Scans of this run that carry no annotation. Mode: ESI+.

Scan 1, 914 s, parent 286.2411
strong (>30%): 244.2660
medium (5-30%): 104.0716 226.2555 251.2034 268.2661 269.2135
weak (<5%): 223.2083

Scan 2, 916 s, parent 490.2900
strong (>30%): 195.0382
medium (5-30%): 116.9692 117.0110 120.0220 220.0760 284.0488 353.1901 361.1039 387.1474 417.1627
weak (<5%): 266.8050 323.3034

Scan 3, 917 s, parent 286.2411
strong (>30%): 269.2058
medium (5-30%): 244.2487 268.3070

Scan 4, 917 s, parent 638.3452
strong (>30%): 268.0398 582.2514
medium (5-30%): 99.1339 101.0608 222.0519 286.0498 297.6825 337.0255 365.8250 394.0962 432.0722 447.1735 525.1837 526.1886 581.2484
weak (<5%): 266.0037 537.5687 618.5417

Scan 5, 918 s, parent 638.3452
strong (>30%): 432.1004 447.2792 582.2795 621.4299
medium (5-30%): 268.1345 433.0998 581.1627 603.5730 620.2994
weak (<5%): 583.2968 606.2397

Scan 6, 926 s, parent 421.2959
strong (>30%): 109.1024 155.1082 172.1349 173.1186
medium (5-30%): 95.0499 107.0870 137.0973 156.8921 187.1512 216.1610 248.0744 334.2332 375.2708 403.2639

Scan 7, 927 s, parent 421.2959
strong (>30%): 172.1066 276.0951 376.2014
medium (5-30%): 107.0511 109.0981 125.0189 135.0894 155.0813 171.1298 188.1131 375.0994 403.2574
weak (<5%): 153.0452 305.2951

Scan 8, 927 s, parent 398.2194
strong (>30%): 94.0274 150.0907 164.1063 165.1140 194.1169 210.1121 236.1273
medium (5-30%): 108.0432 121.1026 122.0590 136.0744 166.1218 177.1650 178.1686 189.1657 192.1017 282.1355 380.2941

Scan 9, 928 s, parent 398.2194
strong (>30%): 210.0139 282.0699
medium (5-30%): 164.0361 165.0181 166.1129 194.0934 208.1292 236.1275 380.2690
weak (<5%): 192.1902 381.2127

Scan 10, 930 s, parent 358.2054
strong (>30%): 299.1166 326.1040 330.1358 343.1071
medium (5-30%): 191.1082 270.1161 271.1223 285.1371 298.1118 314.1403 315.1118 329.1284 344.1141
weak (<5%): 144.1397 284.1289 287.1159 302.1427 342.1016

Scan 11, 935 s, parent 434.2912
strong (>30%): 322.2410 378.0940 416.3783 417.3412
medium (5-30%): 216.1770 223.1663 224.0732 245.0606 246.0858 279.1867 280.1584 321.0350 323.0481 377.0811 379.2783 387.3933 388.2297 399.3986

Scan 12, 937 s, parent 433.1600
strong (>30%): 320.9897 377.0662
medium (5-30%): 215.1216 222.9922 244.9659 279.0490 335.1492 387.2958 415.2585 416.3284
weak (<5%): 322.8437 378.0960

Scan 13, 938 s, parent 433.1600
strong (>30%): 320.9918 377.0517
medium (5-30%): 215.1664 223.0141 244.9165 279.0385 335.1305 387.2343 415.2818 416.2895

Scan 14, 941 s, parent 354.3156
strong (>30%): 103.0954 282.2253 318.2816 336.2501 337.2923
medium (5-30%): 175.1785 186.0946 187.0270 250.0124 256.1357 267.1585 281.2112 291.2687 309.2868 311.0738 312.7314 319.1622 326.1050

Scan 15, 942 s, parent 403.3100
strong (>30%): 347.0986 385.2686
medium (5-30%): 247.1855 271.2773 331.2278 343.3696 349.3266 357.3549 358.2836 361.3793 371.2419 375.3049 386.2691
weak (<5%): 243.1966 272.0929 273.3376 318.2326 372.3036

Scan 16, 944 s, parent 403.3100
strong (>30%): 347.1790 385.2762 403.3137
medium (5-30%): 181.2289 221.0352 251.2960 305.2594 315.1745 329.2535 331.3627 343.2321 345.3675 349.2913 357.3881 361.2386 367.2452 371.3105 386.3305

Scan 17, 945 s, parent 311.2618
strong (>30%): 239.1504 293.2441
medium (5-30%): 203.1610 221.1300 239.8298 257.1827

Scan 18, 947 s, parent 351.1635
strong (>30%): 193.0666 277.0889
medium (5-30%): 133.0297 233.0620 249.0934 259.0780 295.0912
weak (<5%): 221.0984

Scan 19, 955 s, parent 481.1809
strong (>30%): 195.0437 425.1168 481.1799
medium (5-30%): 165.0329 313.1231 369.0539 369.1862

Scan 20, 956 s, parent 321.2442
strong (>30%): 289.2301 303.2539

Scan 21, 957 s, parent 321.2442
strong (>30%): 289.1847 303.1951 304.1799
medium (5-30%): 147.1172 179.1049 210.9091 221.1422 223.0303 233.2776 249.1038 259.1832 261.1711 265.0927 275.2052 279.1447 285.2835 293.2714
weak (<5%): 197.0644

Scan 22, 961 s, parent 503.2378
strong (>30%): 217.1012 447.1742 503.2373
medium (5-30%): 353.1912
weak (<5%): 165.0330 297.1281 315.1390 371.2020

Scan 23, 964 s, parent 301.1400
strong (>30%): 245.0660 283.2089
medium (5-30%): 171.0833 173.2248 191.0502 203.2267 217.1874 227.0056 228.9913 231.2089 235.2145 241.1472 255.1760 259.2481 265.2673 273.3034 284.2247
weak (<5%): 156.1599

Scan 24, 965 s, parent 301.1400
strong (>30%): 245.0652 255.3017 283.2642
medium (5-30%): 187.1737 199.1083 227.1474 229.1563 240.2909 241.2652 259.1077 265.2421 267.2714 273.2598 284.2735
weak (<5%): 149.1590 171.0062 257.1521 269.2185

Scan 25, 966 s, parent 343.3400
strong (>30%): 125.0974 135.0819 170.1187 170.1562 195.1404 325.0456 325.2173 326.2313 341.2331
medium (5-30%): 327.7745

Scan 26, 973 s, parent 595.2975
strong (>30%): 117.0112 407.0093
medium (5-30%): 108.0454 147.1178 310.3095 310.3384 311.3162 327.3372 328.3452 331.1620 449.3345 502.1074 513.5865 539.1497 578.1547
weak (<5%): 302.3769

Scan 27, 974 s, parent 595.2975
strong (>30%): 539.1486
medium (5-30%): 309.3580 310.3100 407.0486 502.1141 539.9575 565.1663 577.4155 578.3395 586.5353

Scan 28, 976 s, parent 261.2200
strong (>30%): 243.1844
medium (5-30%): 135.0619 147.0887 149.0374 153.0731 161.0910 163.0575 173.1203 175.0604 177.1040 187.1443 215.1136 233.1990
weak (<5%): 121.1443 159.0824

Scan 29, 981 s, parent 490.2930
strong (>30%): 194.9746
medium (5-30%): 385.3924 445.2141 455.3297 472.3781 473.3651
weak (<5%): 417.2786

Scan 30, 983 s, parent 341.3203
strong (>30%): 296.1945
medium (5-30%): 251.2083 278.2007 281.2374 299.2232 323.2398

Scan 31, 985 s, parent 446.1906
strong (>30%): 417.1552
medium (5-30%): 241.1885 335.1372 353.1762 361.0554

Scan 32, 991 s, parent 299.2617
strong (>30%): 281.2029 282.2000
medium (5-30%): 264.2435
weak (<5%): 253.1548

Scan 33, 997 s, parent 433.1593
strong (>30%): 433.1588
medium (5-30%): 147.1185 245.0002 321.0322 377.0957
weak (<5%): 98.9853 151.0171 161.1343 163.0173 189.1658 215.1453 223.0545 226.9892 279.1175

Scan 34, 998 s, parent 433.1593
strong (>30%): 279.1031 321.0326 377.1301
medium (5-30%): 215.1313 223.0194 244.9943 335.1588 415.2298 416.2737

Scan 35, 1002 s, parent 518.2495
strong (>30%): 450.2924 500.2768 501.3283
medium (5-30%): 308.2102 311.0961 449.2521 455.5166 458.4613 463.1903 473.2993 480.2277 483.3757 495.2054 502.5233 507.1325 509.1081 509.9227 516.2973

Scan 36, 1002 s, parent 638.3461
strong (>30%): 393.0914 526.1877 582.2521
medium (5-30%): 204.1508 204.9250 268.0398 271.8383 271.8947 286.0505 306.0424 332.1534 337.0263 338.0291 394.0930 470.1254 525.1834 563.5807

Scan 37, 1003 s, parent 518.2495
strong (>30%): 450.1552 455.2981 500.4364 501.3671
medium (5-30%): 394.2363 417.2459 449.2588 456.2708 460.3028 463.1859 472.5016 473.3459 483.1613 487.3445 488.2204 507.1428 509.4599
weak (<5%): 474.4936

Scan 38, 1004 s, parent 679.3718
strong (>30%): 661.3519 662.4526
medium (5-30%): 263.3167 308.1264 352.2207 511.4163 544.4076 550.4387 554.2455 558.1072 559.5981 566.1940 569.4154 580.8731 616.5306 621.7394 638.1622 644.5773

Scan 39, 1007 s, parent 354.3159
strong (>30%): 103.0403 175.0576 318.2556 336.3463 337.1526
medium (5-30%): 213.0382 231.1945 266.9919 280.0499 296.2459 298.1247 307.3067 309.2405 311.8148 316.2495 322.3644 325.2772 326.2694

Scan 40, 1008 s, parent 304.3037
strong (>30%): 212.2460 286.1994 287.2140
medium (5-30%): 244.2480 258.2084 268.2721 269.1677
weak (<5%): 215.1265 248.2803 261.0988

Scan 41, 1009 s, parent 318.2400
strong (>30%): 262.0917 300.1658 301.2567 302.2934
medium (5-30%): 161.1884 194.1417 233.0306 243.2373 248.2907 259.1559 260.1671 272.2290 273.1864 277.0710 283.0995 286.1376 290.1446
weak (<5%): 234.2316

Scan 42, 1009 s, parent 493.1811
strong (>30%): 260.9952 393.0908 449.1536
medium (5-30%): 147.1185 181.0280 337.0272 369.1867 493.1803
weak (<5%): 163.0173

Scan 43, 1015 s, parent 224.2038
strong (>30%): 206.1700 207.1815 208.1288
medium (5-30%): 95.0244 123.1579 136.1634 146.0852 152.1212 164.0352 167.9681 169.2087 178.1619 196.2005 201.0539 208.8371
weak (<5%): 191.2048

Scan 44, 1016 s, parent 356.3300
strong (>30%): 108.0452 285.0145 286.0126 287.0089
medium (5-30%): 126.9029 127.0325 184.1171 185.9654 326.0432 332.0238

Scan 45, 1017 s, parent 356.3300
strong (>30%): 311.2390 338.3022 339.2792
medium (5-30%): 198.2108 200.0485 242.1548 256.1965 258.3009 267.1787 268.1646 268.9749 293.1808 297.2192 298.3323 310.2273 313.1494 324.8438 340.2605

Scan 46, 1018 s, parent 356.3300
strong (>30%): 311.2737 313.1371 338.3105 339.2357
medium (5-30%): 172.9559 266.2218 268.1268 283.2924 285.1830 295.1400 296.2376 297.2626 300.1790 301.1933 321.3633 326.1594 336.4058 340.1551

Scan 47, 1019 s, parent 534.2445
strong (>30%): 517.2046
medium (5-30%): 449.1979 516.0963
weak (<5%): 478.2128 506.3397

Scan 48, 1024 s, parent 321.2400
strong (>30%): 321.2415
weak (<5%): 146.9835 221.0586 223.0541 233.1544 241.0639 265.1473 303.2313 303.2549

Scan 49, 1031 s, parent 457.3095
strong (>30%): 156.1398 157.1432
medium (5-30%): 98.0974
weak (<5%): 399.2538

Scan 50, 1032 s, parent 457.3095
strong (>30%): 156.0805 157.0804 399.2844 439.2663
medium (5-30%): 411.3837 425.1794 440.2412
weak (<5%): 385.3172

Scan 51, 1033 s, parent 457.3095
strong (>30%): 156.0969 157.0568 399.2827 439.3720
medium (5-30%): 235.2028 411.3519 440.3786
weak (<5%): 317.3046

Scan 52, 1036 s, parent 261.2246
strong (>30%): 243.1736
medium (5-30%): 149.1880 161.0521 163.1022 173.1041 175.1317 233.2347
weak (<5%): 147.0819 177.1691 187.1881

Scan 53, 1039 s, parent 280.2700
strong (>30%): 263.2396 280.2662
medium (5-30%): 95.0866 109.1023 245.2290
weak (<5%): 97.1022 114.0926 121.1024 123.1181 128.1084 135.1181 137.1339 149.1341 161.1339 163.1500 165.1655 179.1813 262.2279

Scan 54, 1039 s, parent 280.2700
strong (>30%): 245.2029 263.2102
medium (5-30%): 262.2190
weak (<5%): 165.1721

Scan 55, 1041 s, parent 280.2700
strong (>30%): 245.1737 263.1946
medium (5-30%): 262.2122
weak (<5%): 165.1097 244.2034

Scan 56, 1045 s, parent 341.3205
strong (>30%): 296.2634 299.2319
medium (5-30%): 281.2183 296.9904 323.3886

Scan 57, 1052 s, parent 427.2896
strong (>30%): 315.1398
medium (5-30%): 329.2067 409.2804

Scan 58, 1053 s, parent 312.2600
strong (>30%): 142.1602 172.1722
medium (5-30%): 113.0478 184.9766 207.1316 261.7919

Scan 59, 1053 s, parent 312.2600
strong (>30%): 142.0894 172.1599
medium (5-30%): 240.2179 294.3446 295.2163

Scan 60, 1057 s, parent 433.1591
strong (>30%): 433.1587
medium (5-30%): 147.1185 245.0001 321.0320 377.0955
weak (<5%): 98.9854 133.1027 151.0173 161.1341 163.0173 189.1658 215.1454 223.0543 226.9895 279.1173

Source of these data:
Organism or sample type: Mus musculus
Acquired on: LTQ Orbitrap Velos
Preparation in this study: Lipid extraction from about 2x10^5 dendritic cells; LC-MS in positive ion mode on an LTQ Orbitrap Velos.
Method: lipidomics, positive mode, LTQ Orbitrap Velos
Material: dendritic cells
Treatment: West Nile virus wild type (WNV-NY)
Time: 12 h
Project: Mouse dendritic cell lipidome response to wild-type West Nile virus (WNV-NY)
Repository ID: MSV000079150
